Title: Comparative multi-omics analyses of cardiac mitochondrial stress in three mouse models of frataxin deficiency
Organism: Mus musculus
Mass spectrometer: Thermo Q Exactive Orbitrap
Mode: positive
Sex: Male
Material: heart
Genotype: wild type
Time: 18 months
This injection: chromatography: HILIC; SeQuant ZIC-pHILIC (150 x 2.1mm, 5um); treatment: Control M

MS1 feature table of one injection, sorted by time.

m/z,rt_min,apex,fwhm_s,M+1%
749.083,13.77,5.3e4,19,-
613.200,13.77,5.0e4,15,-
161.128,13.77,4.4e4,18,-
617.159,13.77,3.9e4,12,-
298.187,13.79,3.6e5,15,-
205.155,13.79,1.5e5,18,-
158.165,13.79,1.0e5,39,-
657.124,13.79,8.3e4,22,26
190.157,13.79,7.9e4,18,-
150.078,13.79,4.2e4,350,-
146.165,13.79,4.1e4,19,-
144.138,13.81,7.2e4,30,-
130.086,13.83,3.3e5,30,-
189.156,13.83,1.6e5,12,-
651.107,13.83,9.0e4,17,-
404.025,13.83,5.9e4,21,-
471.218,13.83,3.5e4,13,-
118.123,13.83,3.0e4,222,-
307.083,13.85,3.5e5,14,-
249.072,13.85,1.1e5,14,-
637.115,13.85,7.7e4,18,-
404.175,13.85,7.3e4,18,-
299.191,13.85,7.1e4,14,-
735.095,13.85,5.3e4,19,-
215.223,13.85,4.4e4,17,-
733.106,13.85,3.0e4,13,-
175.144,13.92,1.9e5,15,-
162.076,13.92,1.2e5,46,-
307.585,13.92,1.0e5,13,-
291.702,13.92,8.3e4,17,36
192.050,13.92,6.4e4,13,-
157.170,13.92,5.5e4,50,-
270.148,13.92,3.6e4,52,-
189.173,13.92,3.2e4,12,-
556.138,13.96,9.6e4,14,26
604.105,14.01,1.1e5,15,23
187.000,14.01,3.5e4,20,-
330.073,14.05,3.3e4,135,-
238.038,14.07,8.0e4,15,-
259.961,14.07,5.2e4,31,-
297.917,14.07,4.0e4,29,-
327.080,14.09,6.2e4,13,-
590.090,14.09,5.9e4,16,-
240.925,14.09,4.3e4,25,-
277.103,14.09,3.5e4,13,-
305.098,14.12,1.3e5,13,-
288.228,14.12,7.1e4,24,-
114.063,14.14,3.3e4,19,-
667.084,14.16,3.1e5,17,21
142.948,14.16,2.5e5,28,-
183.975,14.16,9.0e4,29,-
262.907,14.16,6.6e4,28,-
689.066,14.16,6.0e4,17,-
128.954,14.16,5.4e4,29,-
164.930,14.18,9.3e4,27,-
143.118,14.21,6.5e4,292,-
242.161,14.21,5.8e4,24,-
663.143,14.21,4.6e4,15,-
263.087,14.23,6.7e4,16,-
203.139,14.27,3.6e4,15,-
213.121,14.29,6.7e4,17,-
364.046,14.29,3.5e4,19,-
134.045,14.32,1.8e5,17,-
397.102,14.32,6.5e4,16,-
335.046,14.32,5.1e4,12,-
433.024,14.32,3.4e4,11,-
158.045,14.32,3.4e4,12,-
221.150,14.32,3.0e4,11,-
271.054,14.36,3.6e4,12,-
249.072,14.38,1.9e5,15,-
412.005,14.41,7.9e4,12,-
336.140,14.43,9.4e4,13,-
258.110,14.47,3.2e4,21,-
746.099,14.49,1.2e5,18,25
509.973,14.49,6.5e4,14,-
735.076,14.49,5.7e4,13,-
347.229,14.49,4.2e4,28,-
757.058,14.49,3.8e4,13,-
332.020,14.51,9.6e4,17,-
178.086,14.51,3.9e4,318,-
350.031,14.54,6.4e4,16,-
391.027,14.54,5.3e4,18,-
260.001,14.56,1.0e5,18,-
137.983,14.56,7.3e4,16,-
356.076,14.56,4.5e4,26,-
257.933,14.56,4.3e4,16,-
360.013,14.58,1.3e5,17,-
355.057,14.58,5.9e4,16,-
606.085,14.60,1.0e5,16,-
133.028,14.60,4.6e4,13,-
252.977,14.60,3.7e4,14,-
183.965,14.62,1.6e5,21,-
390.080,14.62,6.2e4,16,-
134.101,14.62,3.5e4,23,-
253.047,14.62,3.5e4,13,-
142.939,14.65,1.9e5,21,-
262.888,14.65,8.8e4,18,-
204.033,14.65,4.0e4,13,-
284.197,14.65,4.0e4,46,-
117.074,14.65,3.4e4,30,-
466.014,14.65,3.3e4,30,-
444.032,14.67,2.3e5,24,12
244.024,14.67,5.1e4,22,-
316.952,14.67,4.3e4,21,-
115.087,14.69,2.7e5,42,7
114.070,14.69,3.2e4,29,-
164.921,14.71,7.5e4,17,-
262.898,14.71,3.5e4,11,-
158.621,14.73,1.2e5,8,-
189.135,14.76,2.0e5,19,-
142.086,14.80,8.3e4,219,-
133.076,14.80,3.5e4,222,-
290.207,14.82,9.4e4,24,-
203.151,14.85,6.2e4,21,-
262.907,14.85,5.8e4,52,-
263.028,14.85,4.5e4,63,-
297.917,14.87,3.6e4,48,-
502.003,14.91,3.9e4,33,-
193.002,15.00,3.2e4,142,-
316.052,15.02,1.5e5,19,17
297.007,15.02,5.4e4,23,-
354.008,15.02,4.9e4,19,-
313.034,15.02,4.4e4,19,-
124.051,15.02,3.3e4,325,-
200.092,15.02,3.2e4,142,-
236.998,15.04,3.2e5,21,9
297.057,15.04,6.2e4,17,-
275.025,15.04,4.9e4,12,-
258.980,15.04,3.3e4,23,-
268.163,15.07,9.3e4,25,-
123.594,15.07,4.7e4,20,-
163.108,15.07,3.8e4,21,-
356.957,15.07,3.7e4,24,-
260.172,15.11,9.4e4,24,-
247.179,15.11,5.7e4,23,-
306.076,15.15,7.7e4,16,-
248.187,15.15,3.8e4,23,-
424.102,15.29,1.4e5,16,17
195.123,15.29,1.0e5,398,-
486.064,15.29,5.4e4,16,-
446.084,15.29,4.2e4,16,-
240.925,15.29,3.2e4,51,-
464.082,15.33,2.9e5,17,15
243.983,15.33,3.1e4,51,-
164.930,15.36,1.2e5,53,-
128.954,15.38,1.1e5,53,-
487.214,15.38,5.9e4,19,-
293.989,15.38,3.1e4,51,-
120.102,15.40,4.5e4,235,-
262.982,15.42,3.8e4,53,-
259.961,15.45,6.4e4,53,-
247.004,15.47,3.8e4,36,-
325.161,15.51,1.6e5,23,15
347.142,15.56,4.1e4,19,-
341.004,15.62,4.0e4,22,-
179.082,15.65,3.7e4,355,-
189.135,15.67,7.4e4,18,-
251.085,15.67,5.4e4,34,-
174.124,15.67,5.0e4,15,-
245.081,15.69,8.5e4,28,-
311.036,15.69,5.5e4,30,-
327.080,15.71,1.3e5,30,-
229.103,15.71,1.2e5,28,-
289.054,15.71,1.1e5,29,-
147.105,15.71,8.4e4,18,-
192.080,15.71,3.7e4,20,-
267.063,15.71,3.1e4,26,-
331.165,15.73,7.6e4,21,-
140.071,15.73,7.1e4,245,-
180.045,15.73,5.4e4,41,-
147.123,15.73,5.2e4,14,-
415.153,15.73,3.9e4,18,-
147.101,15.73,3.3e4,10,-
487.109,15.73,3.2e4,14,-
101.107,15.76,3.7e4,36,-
513.131,15.76,3.1e4,20,-
194.085,15.78,2.7e5,25,-
293.218,15.78,1.6e5,16,-
291.113,15.78,1.5e5,25,-
413.165,15.78,1.1e5,20,-
429.143,15.78,4.7e4,18,-
173.129,15.78,3.8e4,273,-
477.271,15.78,3.8e4,12,-
207.077,15.78,3.7e4,179,-
172.133,15.78,3.6e4,313,-
114.111,15.78,3.6e4,284,-
192.066,15.78,3.2e4,276,-
197.092,15.78,3.0e4,308,-
129.102,15.80,4.0e5,24,6
84.081,15.80,2.7e5,24,-
128.071,15.80,1.9e5,218,-
215.223,15.80,1.9e5,55,-
158.165,15.80,1.4e5,76,-
149.060,15.80,1.1e5,345,-
102.091,15.80,1.0e5,353,-
315.188,15.80,9.0e4,18,-
112.076,15.80,6.4e4,213,-
324.063,15.80,6.1e4,29,-
267.072,15.80,5.9e4,26,-
203.223,15.80,5.2e4,25,-
144.048,15.80,4.5e4,351,-
178.123,15.80,4.5e4,341,-
178.050,15.80,4.2e4,346,-
99.092,15.80,4.0e4,32,-
170.081,15.80,3.6e4,315,-
231.092,15.80,3.5e4,22,-
337.181,15.80,3.1e4,14,-
148.110,15.82,2.1e5,20,-
286.107,15.82,9.0e4,24,-
249.103,15.82,7.5e4,24,-
162.055,15.82,7.4e4,320,-
340.190,15.82,7.0e4,18,-
359.164,15.82,5.3e4,21,-
153.139,15.82,4.2e4,351,-
154.086,15.82,3.9e4,350,-
405.010,15.82,3.8e4,14,-
353.147,15.82,3.7e4,24,-
337.170,15.82,3.5e4,20,-
313.095,15.82,3.4e4,29,-
110.071,15.82,3.2e4,320,-
147.107,15.84,2.0e5,20,-
150.055,15.84,1.4e5,354,-
598.069,15.84,9.8e4,16,-
155.082,15.84,8.9e4,408,-
435.147,15.84,4.8e4,17,-
377.198,15.84,4.5e4,18,-
181.097,15.84,4.5e4,304,-
451.124,15.84,3.6e4,16,-
387.031,15.84,3.5e4,29,-
188.128,15.84,3.5e4,346,-
365.036,15.84,3.3e4,32,-
335.187,15.84,3.1e4,16,-
151.050,15.86,3.5e4,315,-
727.148,15.86,3.3e4,13,-
234.077,15.89,1.8e5,66,-
329.069,15.89,6.6e4,28,-
267.113,15.89,5.5e4,25,-
349.062,15.89,3.5e4,29,-
147.104,15.89,3.5e4,24,-
139.018,15.91,5.7e4,177,-
174.113,15.91,4.4e4,358,-
167.118,15.91,3.6e4,246,-
74.071,15.95,1.1e5,96,-
175.110,16.13,8.3e4,24,-
175.108,16.20,7.2e4,17,-
158.093,16.24,2.3e5,25,-
185.050,16.24,4.9e4,119,-
219.083,16.26,2.3e5,24,-
295.078,16.26,1.1e5,25,-
355.086,16.26,7.5e4,25,-
314.114,16.26,5.2e4,24,-
179.090,16.26,4.8e4,24,-
257.109,16.26,3.6e4,22,-
386.207,16.28,9.1e4,29,-
175.129,16.28,6.0e4,21,-
349.231,16.28,4.9e4,16,-
295.069,16.28,4.6e4,25,-
373.322,16.28,3.1e4,287,-
176.116,16.31,2.8e5,25,-
130.098,16.31,2.5e5,26,-
127.098,16.31,2.2e5,24,-
109.076,16.31,8.2e4,365,-
70.065,16.31,3.2e4,30,-
125.071,16.33,3.3e5,510,9
317.060,16.33,9.3e4,24,-
319.119,16.33,5.4e4,25,-
198.104,16.33,4.4e4,25,-
357.075,16.33,3.0e4,25,-
151.097,16.35,2.5e5,441,-
175.127,16.35,1.4e5,25,-
371.213,16.35,4.2e4,16,-
162.066,16.35,3.0e4,245,-
175.125,16.42,1.1e5,24,-
164.071,16.44,9.1e4,370,-
140.034,16.44,5.4e4,356,-
182.093,16.44,3.4e4,311,-
264.012,16.57,5.2e4,100,-
293.989,16.57,3.9e4,92,-
166.052,16.59,6.6e4,172,-
189.135,16.59,4.8e4,25,-
198.001,16.59,4.7e4,113,-
184.046,16.59,3.8e4,245,-
100.112,16.62,8.4e4,378,-
152.082,16.62,7.1e4,359,-
146.060,16.62,4.0e4,359,-
176.071,16.64,4.0e4,329,-
123.092,16.66,4.5e4,353,-
243.983,16.68,3.3e4,91,-
107.070,16.75,4.3e4,359,-
275.978,16.77,5.9e4,95,-
240.012,16.80,4.5e4,95,-
259.961,16.82,6.0e4,94,-
139.058,16.84,3.1e4,169,-
127.087,16.86,9.4e4,393,-
222.001,16.88,6.2e4,99,-
134.071,16.88,5.8e4,358,-
279.005,16.88,3.6e4,104,-
183.062,16.91,5.7e4,260,-
245.071,16.93,4.4e4,125,-
454.870,16.93,3.9e4,60,-
122.060,16.95,6.7e4,202,-
94.065,16.95,4.9e4,82,-
164.136,17.00,7.0e4,366,-
126.022,17.08,3.8e5,5,-
136.049,17.08,8.9e4,5,-
160.133,17.08,8.8e4,7,-
114.070,17.08,4.0e4,20,-
114.070,17.08,3.6e4,39,-
225.072,17.15,1.2e5,275,-
200.023,17.15,1.2e5,266,-
298.944,17.15,8.9e4,68,-
172.097,17.15,7.0e4,393,-
133.076,17.15,4.0e4,26,-
156.066,17.17,4.0e4,301,-
204.045,17.24,8.3e4,145,-
339.971,17.24,5.9e4,20,-
307.019,17.24,4.6e4,91,-
162.034,17.26,7.4e4,125,-
138.091,17.26,4.9e4,353,-
222.005,17.29,1.5e5,88,-
169.097,17.29,5.8e4,82,-
108.081,17.29,4.8e4,350,-
228.064,17.29,3.7e4,180,-
142.948,17.33,3.0e5,67,-
206.028,17.33,6.7e4,88,-
96.044,17.35,2.6e5,240,-
100.076,17.35,2.5e5,366,-
90.091,17.35,2.2e5,368,-
110.060,17.35,1.4e5,250,-
124.076,17.35,9.6e4,329,-
150.091,17.35,4.6e4,349,-
134.060,17.35,4.1e4,197,-
148.075,17.35,3.5e4,192,-
120.044,17.35,3.2e4,103,-
88.076,17.38,1.9e5,382,-
136.039,17.38,6.0e4,272,-
393.299,17.38,4.1e4,59,-
180.102,17.38,3.7e4,318,-
124.039,17.40,3.1e5,368,-
153.102,17.42,4.7e4,343,-
374.904,17.42,4.7e4,52,-
163.075,17.42,4.1e4,350,-
112.059,17.42,3.4e4,286,-
217.107,17.42,3.2e4,230,-
186.912,17.42,3.2e4,28,-
262.982,17.44,9.7e4,52,-
180.160,17.47,1.7e5,373,-
211.097,17.47,7.8e4,259,-
227.061,17.49,4.3e5,194,-
164.930,17.49,2.9e5,38,-
146.165,17.49,2.9e5,43,-
203.061,17.49,1.4e5,133,-
168.123,17.49,1.1e5,349,-
183.975,17.49,9.2e4,95,-
329.005,17.49,8.3e4,339,-
247.004,17.49,7.1e4,52,-
262.907,17.49,6.1e4,60,-
203.223,17.49,5.3e4,28,-
338.937,17.49,3.9e4,42,-
186.995,17.49,3.9e4,27,-
182.982,17.49,3.4e4,38,-
